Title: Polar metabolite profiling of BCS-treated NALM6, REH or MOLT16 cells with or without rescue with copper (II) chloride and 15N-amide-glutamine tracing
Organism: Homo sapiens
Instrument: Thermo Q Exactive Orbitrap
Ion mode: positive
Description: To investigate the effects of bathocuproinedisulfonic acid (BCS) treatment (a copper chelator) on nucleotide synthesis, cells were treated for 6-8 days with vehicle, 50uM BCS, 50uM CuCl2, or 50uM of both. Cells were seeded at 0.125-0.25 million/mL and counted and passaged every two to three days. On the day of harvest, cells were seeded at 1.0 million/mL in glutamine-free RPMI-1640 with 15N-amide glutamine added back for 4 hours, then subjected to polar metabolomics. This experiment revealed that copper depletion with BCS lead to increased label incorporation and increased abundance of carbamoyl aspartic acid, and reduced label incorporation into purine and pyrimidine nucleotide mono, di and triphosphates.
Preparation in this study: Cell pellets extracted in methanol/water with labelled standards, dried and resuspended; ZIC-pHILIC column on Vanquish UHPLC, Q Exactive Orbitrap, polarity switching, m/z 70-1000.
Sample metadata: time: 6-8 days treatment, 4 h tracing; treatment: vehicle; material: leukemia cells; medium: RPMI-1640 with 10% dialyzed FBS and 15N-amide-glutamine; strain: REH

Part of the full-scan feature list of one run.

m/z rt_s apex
770.560 116 7.9e5
343.152 116 7.8e5
813.679 116 6.1e5
701.552 116 5.6e5
664.458 116 3.4e5
329.004 116 3.4e5
706.569 116 3.3e5
810.674 116 3.2e5
554.286 116 3.1e5
675.537 116 2.6e5
205.159 116 2.3e5
716.519 116 2.3e5
690.502 116 2.1e5
388.211 116 1.8e5
362.758 116 1.7e5
704.482 116 1.7e5
737.577 116 1.7e5
119.082 118 7.0e5
470.068 118 5.9e5
118.065 118 5.9e5
421.317 118 5.1e5
105.034 118 4.2e5
401.340 118 2.5e5
309.226 118 2.0e5
502.042 118 1.9e5
572.334 118 1.8e5
352.320 119 3.2e5
373.174 119 2.3e5
485.358 119 2.1e5
295.189 119 2.1e5
702.537 119 1.9e5
449.348 119 1.8e5
378.986 119 1.7e5
622.405 119 1.7e5
544.341 119 1.6e5
255.159 119 1.3e5
264.078 121 6.9e5
522.356 121 4.4e5
814.683 121 2.7e5
116.082 121 2.6e5
266.075 121 2.3e5
648.627 121 2.3e5
207.124 121 2.0e5
269.210 121 1.7e5
171.124 121 1.6e5
269.138 121 1.3e5
312.100 122 4.3e5
124.092 122 3.6e5
176.071 124 6.5e5
972.729 127 1.9e5
473.083 127 1.2e5
123.079 128 8.2e5
124.083 128 3.5e5
211.097 128 1.8e5
250.063 128 1.5e5
124.051 130 3.7e5
198.186 130 3.0e5
270.102 130 2.4e5
318.053 130 1.8e5
208.170 130 1.5e5
251.185 131 4.2e5
82.955 131 3.2e5
309.125 131 2.8e5
358.367 131 2.2e5
211.169 131 2.0e5
237.169 131 1.5e5
180.175 131 1.5e5
163.148 131 1.3e5
520.333 131 1.3e5
289.248 131 1.2e5
163.112 131 1.1e5
343.294 133 3.5e5
432.279 133 3.0e5
134.071 133 2.8e5
144.113 133 2.8e5
214.180 133 2.5e5
380.036 133 2.4e5
171.088 133 2.3e5
222.135 133 2.2e5
100.087 133 1.9e5
154.061 133 1.7e5
120.056 133 1.5e5
100.051 133 1.0e5
124.092 134 4.5e5
388.253 134 3.8e5
124.124 134 2.7e5
209.154 134 2.5e5
101.035 134 2.4e5
216.196 134 1.9e5
124.093 134 1.8e5
193.159 134 1.7e5
242.175 134 1.6e5
461.358 134 1.4e5
84.044 134 1.4e5
281.139 134 1.3e5
236.047 134 1.2e5
344.226 136 4.8e5
223.119 136 1.6e5
183.102 136 1.5e5
212.165 138 5.2e5
163.133 138 2.4e5
427.095 138 1.6e5
338.341 138 1.4e5
453.343 138 1.3e5
726.536 138 1.2e5
300.200 140 5.9e5
230.175 140 2.7e5
476.306 140 1.5e5
150.027 140 1.1e5
157.136 141 7.5e5
283.174 141 4.2e5
194.140 141 2.6e5
193.144 141 2.1e5
256.263 141 1.9e5
210.135 141 1.8e5
219.057 141 1.4e5
222.032 143 5.5e5
180.102 143 2.2e5
224.029 143 2.1e5
302.243 143 2.0e5
300.288 143 2.0e5
150.128 143 1.8e5
142.123 143 1.7e5
302.195 143 1.6e5
167.107 143 1.5e5
221.170 143 1.4e5
256.175 144 5.6e5
445.051 144 4.2e5
198.149 144 3.1e5
206.104 144 3.0e5
191.093 144 2.9e5
164.082 144 2.8e5
196.097 144 2.6e5
218.103 144 2.3e5
460.081 144 2.1e5
150.066 144 2.0e5
180.088 144 1.9e5
236.114 144 1.9e5
135.067 144 1.8e5
182.104 144 1.6e5
804.549 144 1.5e5
336.064 146 8.7e5
325.102 146 4.4e5
151.087 146 3.4e5
172.133 146 3.0e5
287.232 146 2.3e5
247.130 146 1.8e5
232.119 146 1.6e5
258.169 146 1.1e5
177.066 147 5.9e5
444.235 147 5.2e5
240.063 147 4.3e5
212.149 147 3.2e5
446.992 147 2.9e5
147.056 147 2.0e5
393.158 147 1.4e5
114.091 149 6.5e5
146.093 149 1.6e5
190.098 150 4.7e5
86.084 150 2.1e5
818.637 150 1.8e5
111.092 152 8.2e5
136.063 152 5.1e5
120.068 152 3.2e5
168.079 152 2.0e5
249.086 152 1.4e5
125.107 152 1.3e5
329.004 152 1.3e5
355.171 152 1.3e5
193.078 152 1.2e5
208.016 153 2.2e5
239.085 153 1.9e5
169.145 153 1.9e5
179.130 153 1.7e5
127.106 153 1.6e5
461.009 153 1.3e5
138.092 155 2.4e5
130.061 155 2.0e5
135.055 155 2.0e5
178.098 155 1.5e5
167.089 155 1.5e5
211.046 156 1.4e5
431.035 158 4.1e5
150.075 158 3.9e5
194.081 158 2.1e5
122.080 158 1.5e5
226.083 158 9.4e4
182.093 159 3.1e5
186.088 159 2.5e5
169.072 159 2.3e5
211.119 159 2.1e5
154.061 159 1.9e5
205.109 159 1.9e5
172.108 159 1.8e5
324.063 159 1.6e5
133.061 159 1.5e5
200.103 159 1.5e5
194.093 159 1.4e5
208.108 159 1.4e5
237.196 159 1.3e5
196.108 159 1.3e5
133.086 159 1.3e5
338.341 159 1.2e5
132.077 159 1.2e5
235.130 159 9.5e4
351.081 161 5.3e5
323.086 161 4.4e5
283.029 161 2.7e5
279.097 161 2.7e5
355.112 161 2.6e5
702.537 161 1.3e5
89.060 161 1.1e5
179.082 162 1.1e5
130.086 164 3.6e5
168.123 164 3.4e5
100.076 164 1.5e5
119.060 164 1.1e5
103.050 164 1.0e5
170.045 165 4.3e5
188.056 165 2.5e5
251.102 165 2.4e5
337.102 165 1.8e5
298.096 165 1.7e5
300.090 165 1.5e5
179.130 165 1.2e5
214.091 165 1.2e5
157.109 165 9.7e4
124.082 167 3.3e5
169.097 167 1.8e5
414.005 167 7.6e4
269.076 170 1.3e5
299.086 170 1.2e5
283.091 171 1.9e5
208.155 171 1.6e5
102.091 171 1.2e5
88.022 171 9.5e4
102.055 172 6.6e5
201.087 172 2.1e5
181.072 172 1.5e5
225.087 172 1.2e5
157.061 172 9.9e4
183.077 174 5.2e5
256.092 174 4.0e5
433.330 174 1.1e5
124.040 174 9.3e4
206.067 174 8.1e4
417.020 175 7.6e5
227.066 175 5.8e5
197.092 175 3.4e5
355.062 175 2.0e5
152.118 177 2.8e5
98.048 177 1.3e5
554.105 177 1.3e5
180.114 177 1.1e5
188.129 177 1.0e5
212.114 177 9.7e4
341.042 178 2.2e5
139.123 178 1.8e5
134.081 178 1.7e5
355.004 178 1.3e5
220.072 178 1.2e5
222.135 178 1.1e5
141.103 178 1.1e5
234.077 178 1.1e5
227.103 178 1.0e5
226.130 178 9.3e4
160.108 178 8.7e4
524.098 178 8.6e4
271.092 180 3.1e5
154.134 180 1.4e5
210.135 180 1.4e5
90.055 180 1.4e5
278.112 180 9.8e4
108.056 180 8.3e4
170.118 181 2.1e5
475.074 181 1.3e5
240.063 181 8.3e4
86.084 183 1.9e5
164.067 183 1.4e5
127.098 183 1.0e5
199.083 183 9.7e4
124.095 183 9.6e4
124.064 183 9.3e4
97.040 183 9.1e4
302.243 183 8.8e4
132.066 184 3.4e5
114.055 184 1.8e5
225.087 184 9.6e4
180.096 184 8.2e4
396.084 186 3.4e5
281.139 186 8.7e4
194.118 186 8.0e4
99.079 187 5.6e5
100.063 187 5.0e5
97.064 187 1.6e5
547.060 187 1.4e5
188.093 187 1.3e5
163.133 187 1.2e5
107.060 187 1.2e5
164.101 187 1.0e5
196.017 187 8.9e4
161.165 187 8.2e4
112.039 187 8.1e4
125.084 189 6.5e5
156.066 189 3.2e5
206.140 189 1.5e5
136.051 189 1.5e5
332.330 189 1.3e5
284.294 189 1.1e5
312.114 189 1.0e5
235.130 189 9.7e4
216.087 189 9.2e4
304.299 190 3.9e5
232.119 190 1.3e5
172.061 190 9.2e4
864.639 190 8.6e4
237.196 190 8.6e4
252.109 193 7.7e4
140.071 193 7.2e4
498.879 195 2.4e5
444.379 195 1.8e5
340.112 195 1.6e5
290.240 196 9.5e4
147.077 198 1.4e5
303.070 198 1.3e5
154.134 198 1.0e5
212.114 198 9.4e4
112.076 198 8.0e4
207.074 199 3.1e5
179.129 199 1.4e5
239.175 199 1.3e5
329.097 199 1.1e5
257.113 199 8.1e4
482.905 201 6.1e5
316.065 201 2.1e5
243.112 201 1.9e5
373.123 201 1.6e5
302.105 201 1.1e5
198.149 201 7.9e4
139.087 202 3.0e5
126.055 202 2.5e5
153.066 202 1.8e5
159.077 202 1.8e5
912.845 202 1.7e5
120.068 202 1.4e5
277.218 202 1.3e5
484.901 202 1.3e5
297.107 202 9.5e4
442.036 202 8.9e4
288.070 204 4.8e5
124.083 204 3.8e5
667.009 204 1.7e5
445.108 204 1.7e5
222.098 204 1.6e5
186.089 204 1.5e5
238.130 204 9.5e4
306.081 205 4.9e5
910.847 205 3.8e5
121.040 205 3.8e5
100.039 205 2.0e5
822.633 205 9.1e4
247.129 205 8.1e4
185.103 207 2.1e5
218.066 207 1.8e5
206.066 207 1.4e5
194.093 207 1.2e5
100.051 207 1.1e5
313.142 207 1.0e5
157.072 207 1.0e5
178.159 207 9.7e4
160.072 207 9.2e4
502.244 207 9.0e4
173.092 207 8.7e4
139.050 208 5.8e5
152.071 208 4.1e5
881.872 208 1.7e5
480.948 208 1.5e5
896.845 208 1.3e5
181.072 208 1.0e5
269.076 208 1.0e5
127.087 209 7.1e5
142.050 209 3.3e5
113.075 209 2.2e5
114.068 209 2.2e5
113.074 209 1.9e5
113.066 209 1.5e5
102.128 209 1.3e5
125.107 209 1.2e5
235.130 209 9.3e4
199.083 209 8.8e4
201.099 209 8.5e4
548.011 211 2.3e5
461.358 211 2.1e5
359.107 211 1.5e5
382.981 211 9.0e4
108.056 211 8.7e4
227.114 211 7.5e4
269.045 212 3.4e5
894.847 212 3.1e5
235.007 212 2.6e5
